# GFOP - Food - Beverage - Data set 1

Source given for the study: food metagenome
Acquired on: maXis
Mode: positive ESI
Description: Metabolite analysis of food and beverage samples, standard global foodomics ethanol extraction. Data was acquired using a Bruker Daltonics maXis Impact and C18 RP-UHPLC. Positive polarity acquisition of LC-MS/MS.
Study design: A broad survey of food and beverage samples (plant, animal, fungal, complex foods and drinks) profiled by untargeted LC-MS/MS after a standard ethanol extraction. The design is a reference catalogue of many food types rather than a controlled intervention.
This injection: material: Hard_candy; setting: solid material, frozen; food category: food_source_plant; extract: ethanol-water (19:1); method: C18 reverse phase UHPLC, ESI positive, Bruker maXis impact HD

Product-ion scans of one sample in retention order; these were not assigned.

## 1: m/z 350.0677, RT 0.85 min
111.0004 (26), 120.0059 (36), 139.0013 (34), 143.0074 (46), 144.0054 (33), 148.0186 (30), 153.0122 (32), 156.9960 (50), 157.0237 (69), 166.0003 (43), 180.0160 (32), 189.0044 (26), 203.0193 (100), 240.0381 (40)

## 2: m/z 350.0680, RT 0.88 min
111.0042 (30), 139.0009 (47), 143.0078 (48), 144.0066 (34), 148.0202 (31), 153.0124 (30), 156.9981 (40), 157.0242 (68), 158.9946 (34), 166.0016 (49), 191.0185 (33), 194.0152 (30), 203.0197 (100), 240.0383 (28)

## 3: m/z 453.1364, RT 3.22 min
107.0491 (4), 170.9964 (6), 185.0422 (34), 191.0397 (6), 200.0433 (5), 201.0040 (4), 203.0195 (4), 203.0515 (62), 204.0575 (6), 219.0193 (4), 261.0266 (4), 291.0831 (100), 292.0872 (17), 453.1361 (79)

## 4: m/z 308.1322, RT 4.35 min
92.0486 (10), 108.0428 (35), 127.0493 (4), 141.0516 (5), 154.0597 (9), 155.0681 (7), 156.0101 (40), 156.0755 (100), 157.0780 (4), 159.0635 (3), 173.0585 (9), 218.0213 (7), 230.0788 (5), 245.1022 (12)

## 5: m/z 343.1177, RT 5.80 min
281.0816 (11), 282.0856 (26), 283.0893 (7), 285.0745 (21), 297.0725 (19), 299.0910 (33), 309.0757 (13), 310.0812 (15), 311.0852 (16), 313.0677 (100), 314.0736 (21), 327.0878 (28), 328.0928 (22), 343.1175 (56)

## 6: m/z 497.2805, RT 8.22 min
365.1749 (5), 441.2170 (23), 442.2159 (7), 497.2793 (100)

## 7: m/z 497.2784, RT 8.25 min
365.1799 (5), 441.2160 (26), 442.2224 (17), 497.2794 (100)

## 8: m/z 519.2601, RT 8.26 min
251.0421 (13), 307.1089 (27), 308.1151 (5), 363.1700 (22), 364.1743 (9), 419.2334 (10), 519.2618 (100)

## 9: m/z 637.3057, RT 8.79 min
147.1169 (9), 295.1027 (4), 337.0234 (35), 338.0274 (7), 365.1043 (7), 393.0857 (54), 394.0886 (9), 469.1165 (6), 525.1815 (37), 526.1805 (12), 581.2438 (100), 582.2476 (39), 583.2483 (8), 637.3043 (28)

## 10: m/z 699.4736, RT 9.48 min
117.0895 (5), 203.0501 (6), 311.3041 (8), 365.1084 (26), 447.2936 (5), 563.3755 (8), 599.5081 (5), 603.5286 (10), 605.5586 (7), 699.4743 (100)

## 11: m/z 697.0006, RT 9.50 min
117.0897 (58), 175.1311 (30), 233.1718 (33), 365.1044 (100), 601.5151 (34)

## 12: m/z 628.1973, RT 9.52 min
223.0615 (57), 224.0635 (13), 225.0419 (24), 281.0502 (15), 285.0090 (34), 299.0613 (42), 300.0615 (14), 355.0692 (100), 356.0706 (37), 357.0673 (18), 359.0275 (30), 360.0269 (11), 371.1024 (25), 429.0890 (13)

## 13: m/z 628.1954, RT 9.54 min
223.0638 (61), 225.0417 (28), 266.9988 (13), 281.0509 (19), 285.0086 (47), 286.0085 (12), 299.0613 (50), 300.0599 (14), 341.0141 (10), 355.0687 (100), 356.0690 (32), 357.0664 (23), 359.0283 (22), 371.1027 (21)

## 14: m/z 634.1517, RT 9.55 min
225.0387 (8), 225.0636 (10), 301.0604 (11), 356.0800 (9), 357.0633 (24), 358.0683 (22), 365.1062 (28), 634.1542 (100)

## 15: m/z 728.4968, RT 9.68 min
175.1254 (3), 186.1227 (3), 203.0492 (3), 365.1063 (18), 389.2528 (5), 447.2987 (6), 505.3297 (7), 506.3378 (3), 563.3766 (3), 621.4245 (4), 728.4986 (100)

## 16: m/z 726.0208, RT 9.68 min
115.0738 (13), 117.0920 (12), 157.1042 (13), 175.1319 (26), 365.1085 (100), 389.2486 (13), 447.2931 (19), 505.3371 (25), 527.1630 (17), 563.3817 (17), 621.4171 (19), 679.4579 (22)

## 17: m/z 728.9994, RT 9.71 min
186.1240 (4), 215.1430 (3), 365.1042 (15), 366.1049 (4), 389.2504 (6), 447.2747 (4), 505.3298 (5), 563.3754 (5), 679.4617 (5), 727.4805 (5), 728.9958 (100)

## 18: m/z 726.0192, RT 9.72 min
117.0867 (19), 175.1290 (20), 365.1073 (100), 366.1028 (17), 447.2898 (30), 505.3377 (17), 506.3383 (25), 563.3783 (19), 603.5346 (26)

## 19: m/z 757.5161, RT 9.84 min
184.0716 (81), 203.0501 (6), 365.1044 (13), 389.2493 (8), 447.2940 (9), 448.3002 (4), 505.3348 (8), 563.3769 (8), 659.5927 (6), 679.4614 (6), 757.5175 (100)

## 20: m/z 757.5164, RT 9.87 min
117.0892 (4), 157.1021 (2), 184.0722 (38), 186.1243 (2), 233.1737 (2), 365.1022 (4), 389.2469 (5), 447.2930 (7), 505.3347 (5), 563.3730 (5), 621.4157 (3), 679.4603 (3), 737.5003 (2), 757.5184 (100)

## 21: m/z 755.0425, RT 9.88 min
99.0791 (18), 117.0897 (25), 175.1327 (30), 184.0733 (100), 186.1243 (17), 331.2039 (19), 365.1053 (32), 389.2521 (33), 447.2947 (28), 505.3342 (26), 506.3409 (18), 563.3777 (24), 679.4703 (21), 738.5117 (17)

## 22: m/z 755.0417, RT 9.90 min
117.0898 (44), 157.1019 (34), 175.1288 (33), 184.0720 (100), 365.1054 (49), 389.2528 (53), 447.2926 (59), 503.3246 (16), 505.3305 (48), 506.3379 (16), 563.3761 (32), 564.3757 (28), 621.4196 (35), 737.5197 (22)

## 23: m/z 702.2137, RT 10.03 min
223.0625 (50), 224.0630 (13), 225.0417 (16), 281.0498 (21), 285.0090 (29), 299.0619 (48), 355.0695 (100), 356.0681 (31), 357.0681 (18), 359.0285 (38), 360.0265 (13), 365.1051 (27), 371.1000 (25), 429.0896 (21)

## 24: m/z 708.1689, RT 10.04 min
203.0518 (6), 223.0655 (5), 299.0603 (9), 300.0617 (6), 301.0619 (5), 356.0684 (8), 357.0691 (15), 358.0655 (9), 365.1050 (55), 366.1033 (9), 373.1036 (5), 374.0999 (5), 431.0825 (6), 708.1683 (100)

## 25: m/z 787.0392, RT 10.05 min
117.0916 (5), 175.1310 (4), 184.0726 (71), 185.0760 (5), 215.1447 (4), 365.1051 (7), 389.2499 (7), 447.2881 (8), 505.3358 (4), 563.3798 (4), 605.5510 (4), 621.4207 (6), 679.4651 (5), 787.0406 (100)

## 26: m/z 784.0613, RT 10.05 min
157.1006 (7), 157.1242 (6), 175.1312 (14), 184.0721 (100), 186.1178 (7), 331.2008 (7), 365.1062 (17), 389.2485 (10), 447.2901 (19), 505.3354 (12), 563.3727 (7), 564.3796 (6), 621.4280 (14), 679.4534 (8)

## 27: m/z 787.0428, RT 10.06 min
117.0903 (3), 184.0730 (49), 185.0745 (3), 186.1225 (6), 313.1960 (2), 365.1048 (3), 389.2535 (4), 447.2913 (7), 505.3330 (6), 563.3778 (3), 564.3790 (2), 621.4242 (6), 679.4572 (2), 787.0435 (100)

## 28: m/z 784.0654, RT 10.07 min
117.0895 (9), 157.1202 (10), 175.1309 (9), 184.0723 (100), 186.1225 (9), 233.1736 (12), 365.1030 (10), 389.2494 (15), 447.2880 (15), 505.3348 (17), 563.3752 (18), 621.4163 (18), 679.4604 (14), 737.5042 (14)

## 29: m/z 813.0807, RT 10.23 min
99.0785 (13), 117.0925 (17), 175.1295 (29), 184.0721 (100), 233.1750 (12), 365.1032 (28), 389.2496 (28), 447.2904 (25), 505.3320 (37), 506.3311 (13), 563.3777 (22), 621.4169 (28), 679.4567 (13), 737.4987 (17)

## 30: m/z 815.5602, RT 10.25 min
117.0894 (3), 157.1017 (2), 184.0723 (11), 365.1039 (4), 389.2527 (4), 447.2899 (3), 448.2961 (2), 505.3306 (6), 563.3777 (4), 621.4186 (4), 679.4577 (5), 737.4998 (3), 795.5536 (2), 815.5621 (100)

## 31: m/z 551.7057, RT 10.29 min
207.0224 (32), 236.9964 (20), 365.1055 (25), 551.7064 (100)

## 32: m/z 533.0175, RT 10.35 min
185.0382 (13), 203.0505 (21), 365.1056 (100), 366.1104 (12), 531.3854 (5)

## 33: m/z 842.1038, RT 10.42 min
117.0901 (36), 157.1193 (37), 175.1327 (51), 184.0723 (72), 186.1228 (34), 365.1046 (100), 389.2544 (46), 447.2892 (45), 505.3291 (44), 621.4133 (52), 679.4584 (55), 680.4664 (26), 738.5024 (26), 795.5524 (26)

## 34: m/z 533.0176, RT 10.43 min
185.0411 (10), 203.0520 (32), 365.1056 (100), 366.1083 (17), 381.7920 (5), 531.3914 (8)

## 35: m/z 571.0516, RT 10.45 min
203.0503 (6), 389.2440 (9), 438.2910 (9), 505.3387 (5), 571.0526 (100)

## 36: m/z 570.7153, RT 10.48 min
203.0510 (4), 365.1058 (4), 389.2629 (3), 447.2948 (6), 505.3398 (6), 563.3744 (4), 570.7188 (100)

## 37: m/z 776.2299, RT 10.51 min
223.0617 (29), 225.0392 (12), 281.0504 (14), 285.0064 (17), 299.0604 (43), 300.0618 (15), 341.0156 (14), 355.0689 (100), 356.0697 (32), 357.0706 (21), 359.0268 (31), 371.1006 (32), 372.1017 (16), 429.0894 (19)

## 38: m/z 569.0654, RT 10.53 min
144.0983 (78), 203.0516 (100), 231.0843 (61)

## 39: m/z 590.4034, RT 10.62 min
117.0928 (5), 185.0394 (4), 203.0536 (5), 365.1085 (39), 366.1036 (5), 409.2669 (4), 447.2940 (4), 563.3670 (5), 587.4122 (4), 590.4004 (100)

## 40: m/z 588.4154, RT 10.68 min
175.1277 (26), 203.0505 (31), 233.1685 (25), 351.2221 (25), 365.1035 (99), 389.2539 (56), 409.2700 (29), 438.2804 (29), 447.2929 (100), 467.3063 (24), 503.3217 (25), 505.3307 (74), 563.3788 (54), 564.3828 (25)

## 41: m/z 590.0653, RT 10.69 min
117.0894 (3), 203.0569 (2), 365.1035 (12), 366.1044 (2), 389.2469 (3), 409.2655 (3), 438.2871 (3), 447.2920 (7), 467.8106 (2), 496.8340 (2), 505.3359 (4), 563.3713 (3), 564.3810 (2), 590.0647 (100)

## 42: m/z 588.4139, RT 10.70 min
117.0875 (14), 157.1004 (16), 313.2034 (24), 331.2120 (21), 365.1043 (100), 366.1065 (17), 389.2499 (33), 438.2863 (28), 447.2919 (45), 467.3171 (23), 496.3410 (14), 505.3283 (25), 506.3369 (19), 563.3817 (33)

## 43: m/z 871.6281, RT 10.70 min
117.0885 (47), 157.1193 (22), 175.1321 (46), 186.1238 (40), 365.1039 (100), 389.2513 (52), 447.2933 (62), 505.3329 (54), 563.3756 (49), 621.4139 (50), 679.4610 (58), 737.5004 (55), 795.5429 (35), 853.5862 (26)

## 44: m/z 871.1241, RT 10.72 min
117.0872 (40), 175.1316 (32), 186.1246 (30), 233.1730 (32), 365.1052 (100), 389.2528 (28), 447.2928 (45), 505.3368 (46), 563.3769 (47), 621.4190 (58), 679.4623 (67), 680.4597 (29), 737.5085 (44), 795.5443 (35)

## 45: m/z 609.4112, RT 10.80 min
203.0547 (4), 365.1054 (9), 380.2421 (6), 429.2899 (5), 447.2928 (10), 467.3121 (4), 607.5296 (5), 609.4123 (100)

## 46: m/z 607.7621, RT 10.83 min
117.0887 (43), 186.1210 (42), 190.8998 (37), 203.0506 (52), 313.1980 (44), 331.2120 (42), 365.1060 (100), 371.2386 (71), 389.2582 (71), 409.2653 (38), 445.2745 (38), 447.2888 (70), 505.3358 (68), 563.3662 (65)

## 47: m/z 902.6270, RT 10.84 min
117.0883 (5), 175.1335 (4), 186.1256 (4), 215.1431 (3), 365.1007 (3), 389.2492 (4), 447.2930 (5), 505.3354 (6), 563.3774 (6), 621.4186 (5), 679.4583 (6), 737.5056 (5), 795.5477 (4), 902.6248 (100)

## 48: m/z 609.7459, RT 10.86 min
117.0877 (3), 233.1744 (2), 351.2259 (2), 371.2382 (2), 380.2469 (3), 389.2536 (5), 409.2641 (5), 409.7658 (2), 438.2894 (5), 447.2971 (7), 467.3166 (3), 505.3359 (4), 563.3827 (5), 609.7477 (100)

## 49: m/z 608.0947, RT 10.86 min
313.1964 (35), 365.1048 (71), 380.2424 (32), 389.2506 (61), 409.2678 (40), 438.2864 (40), 447.2916 (100), 467.3062 (39), 467.8154 (37), 496.8324 (28), 505.3356 (63), 525.3572 (29), 563.3739 (53), 564.3783 (28)

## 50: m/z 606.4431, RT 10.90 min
117.0901 (44), 233.1760 (39), 313.1967 (35), 331.2112 (37), 351.2221 (35), 365.1040 (40), 380.2474 (38), 389.2517 (92), 409.7611 (35), 438.2858 (57), 447.2918 (100), 467.3128 (45), 505.3334 (66), 563.3793 (90)

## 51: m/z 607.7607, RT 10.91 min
117.0888 (38), 175.1301 (33), 331.2078 (43), 371.2419 (38), 380.2422 (38), 389.2524 (100), 409.2671 (90), 438.2886 (49), 447.2953 (71), 448.2968 (33), 467.3093 (43), 505.3350 (56), 525.3431 (34), 563.3804 (62)

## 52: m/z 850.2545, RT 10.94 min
223.0632 (22), 281.0500 (11), 285.0089 (15), 299.0601 (31), 341.0193 (10), 355.0700 (100), 356.0700 (34), 357.0679 (20), 359.0278 (30), 371.1020 (31), 372.1009 (12), 429.0895 (21), 430.0920 (10), 445.1196 (10)

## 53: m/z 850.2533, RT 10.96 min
223.0618 (28), 281.0492 (11), 285.0101 (19), 299.0612 (34), 341.0149 (12), 355.0695 (100), 356.0710 (34), 357.0692 (17), 359.0281 (41), 360.0251 (12), 371.1000 (38), 373.0951 (11), 429.0842 (25), 430.0932 (13)

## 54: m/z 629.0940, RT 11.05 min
117.0884 (3), 175.1309 (3), 313.1983 (3), 365.1047 (4), 380.2500 (2), 389.2485 (4), 409.2661 (5), 438.2880 (6), 447.2928 (5), 467.3062 (3), 505.3349 (4), 563.3755 (4), 621.4181 (6), 629.0937 (100)

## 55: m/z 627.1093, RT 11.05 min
117.0893 (45), 186.1235 (43), 351.2256 (40), 380.2481 (55), 389.2546 (80), 409.2673 (81), 409.7667 (60), 447.2931 (98), 448.3006 (48), 467.3089 (43), 496.3301 (65), 505.3343 (100), 563.3762 (68), 621.4117 (74)

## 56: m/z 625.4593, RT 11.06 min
371.2429 (4), 389.2503 (6), 409.2646 (4), 438.2888 (5), 447.2923 (9), 467.3054 (6), 477.9878 (6), 505.3380 (6), 540.0052 (13), 558.0173 (4), 563.3776 (5), 621.4160 (5), 622.0292 (100), 623.0333 (25)

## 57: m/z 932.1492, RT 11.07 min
157.1203 (3), 175.1325 (3), 365.1036 (4), 389.2501 (3), 447.2912 (6), 505.3393 (5), 563.3778 (4), 621.4186 (7), 679.4554 (5), 680.4706 (3), 737.5065 (5), 795.5363 (3), 853.5919 (3), 932.1474 (100)

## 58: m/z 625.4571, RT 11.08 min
313.1993 (5), 380.2430 (5), 389.2493 (7), 409.2682 (6), 438.2885 (11), 447.2941 (11), 467.3112 (7), 477.9871 (5), 505.3345 (10), 540.0043 (14), 563.3766 (7), 621.4177 (9), 622.0289 (100), 623.0331 (20)

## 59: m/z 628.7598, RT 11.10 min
331.2056 (2), 380.2446 (2), 389.2505 (4), 409.2692 (4), 409.7692 (2), 438.2883 (3), 438.7874 (2), 447.2930 (6), 467.3073 (3), 496.3279 (2), 505.3351 (5), 563.3719 (4), 621.4228 (5), 628.7597 (100)

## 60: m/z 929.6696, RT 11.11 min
117.0900 (73), 157.1204 (48), 175.1318 (68), 233.1733 (40), 389.2501 (47), 447.2955 (68), 505.3333 (100), 563.3766 (68), 621.4231 (89), 679.4627 (80), 737.5019 (82), 738.5060 (39), 795.5462 (54), 853.5862 (57)
